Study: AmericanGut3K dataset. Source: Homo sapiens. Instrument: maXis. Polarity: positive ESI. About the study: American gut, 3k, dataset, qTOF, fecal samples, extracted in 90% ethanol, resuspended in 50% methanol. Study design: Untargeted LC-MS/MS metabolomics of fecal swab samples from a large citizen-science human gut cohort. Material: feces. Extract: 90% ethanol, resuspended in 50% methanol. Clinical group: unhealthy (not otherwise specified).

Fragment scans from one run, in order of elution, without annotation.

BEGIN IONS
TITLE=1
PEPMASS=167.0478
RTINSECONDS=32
84.959 100
124.049 62
89.057 29
125.986 26
80.942 23
133.084 20
147.113 19
86.095 19
123.004 19
151.100 18
121.942 16
143.901 14
123.070 13
END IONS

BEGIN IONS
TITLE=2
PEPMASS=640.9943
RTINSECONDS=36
602.025 100
416.047 61
493.827 59
234.074 56
348.099 51
362.936 39
542.919 39
551.173 39
251.015 38
280.098 38
369.171 36
229.958 34
500.962 31
573.820 31
474.941 30
638.036 30
311.942 28
453.032 26
END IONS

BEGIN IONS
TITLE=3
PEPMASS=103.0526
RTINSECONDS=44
103.054 100
86.056 10
END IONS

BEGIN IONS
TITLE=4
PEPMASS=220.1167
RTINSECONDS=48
220.115 100
90.053 33
184.093 28
202.108 24
173.127 22
132.101 21
116.034 14
85.067 8
149.134 6
174.114 6
131.079 6
98.022 6
95.046 5
161.096 4
108.047 4
87.080 4
172.094 4
175.082 3
190.962 3
141.057 3
201.122 3
122.053 3
210.034 3
END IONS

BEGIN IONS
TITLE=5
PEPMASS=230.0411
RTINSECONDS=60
156.055 100
179.038 76
188.075 76
97.989 59
195.132 59
106.990 51
110.066 51
98.099 45
230.039 41
225.060 37
END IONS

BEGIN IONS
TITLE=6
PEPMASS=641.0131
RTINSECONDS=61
602.026 100
641.015 55
558.957 41
581.294 41
503.213 39
294.059 35
339.066 34
457.961 32
547.852 32
292.070 31
510.029 30
266.932 27
570.151 27
309.951 25
393.976 25
490.028 25
500.015 25
229.143 24
399.940 24
END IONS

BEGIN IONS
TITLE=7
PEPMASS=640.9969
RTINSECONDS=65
641.003 100
592.876 27
349.959 26
357.135 26
438.995 25
228.972 24
637.340 22
595.854 21
631.505 21
312.852 21
357.231 20
528.903 20
457.978 19
282.027 18
460.971 18
366.140 17
424.040 17
351.948 15
617.968 15
568.808 14
588.186 14
461.986 13
END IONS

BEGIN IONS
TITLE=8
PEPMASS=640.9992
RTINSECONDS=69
602.019 100
641.008 92
442.219 29
639.276 28
310.104 27
333.151 27
367.350 25
373.963 25
518.003 25
462.797 23
442.907 22
340.933 21
604.019 21
234.938 19
290.931 19
589.727 19
623.029 19
258.060 18
456.725 18
395.963 18
533.952 18
538.006 17
582.013 17
481.912 16
622.026 15
458.892 13
END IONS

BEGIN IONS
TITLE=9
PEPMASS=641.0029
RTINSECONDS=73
602.017 100
576.728 34
619.021 33
214.937 32
327.077 31
337.210 27
451.872 27
562.027 26
344.951 25
517.992 25
640.994 25
315.892 23
385.244 23
559.983 23
624.207 23
380.942 21
429.928 21
533.775 21
337.062 20
373.971 20
617.694 20
245.937 18
323.009 17
562.682 17
603.035 17
604.076 17
622.137 17
END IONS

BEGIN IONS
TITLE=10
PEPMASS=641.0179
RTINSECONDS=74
638.423 100
540.881 87
212.916 82
439.970 67
237.890 64
294.933 64
499.998 64
391.979 54
582.003 54
357.239 46
424.798 46
584.511 46
586.979 46
603.000 46
632.164 46
542.987 41
584.410 41
END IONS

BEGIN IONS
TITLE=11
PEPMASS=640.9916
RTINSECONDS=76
640.998 100
602.015 64
373.979 49
592.281 45
553.742 42
327.945 39
318.999 35
596.959 33
637.229 32
274.931 30
267.941 29
581.107 26
427.045 24
501.937 24
562.070 24
602.991 24
147.943 22
187.947 22
211.967 22
518.487 21
619.029 21
376.901 20
436.904 20
450.050 20
503.996 20
271.957 18
545.724 18
604.043 18
END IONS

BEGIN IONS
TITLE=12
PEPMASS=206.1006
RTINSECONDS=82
188.070 100
189.074 18
146.056 12
118.067 11
117.055 11
144.082 8
115.052 6
143.074 5
184.957 5
END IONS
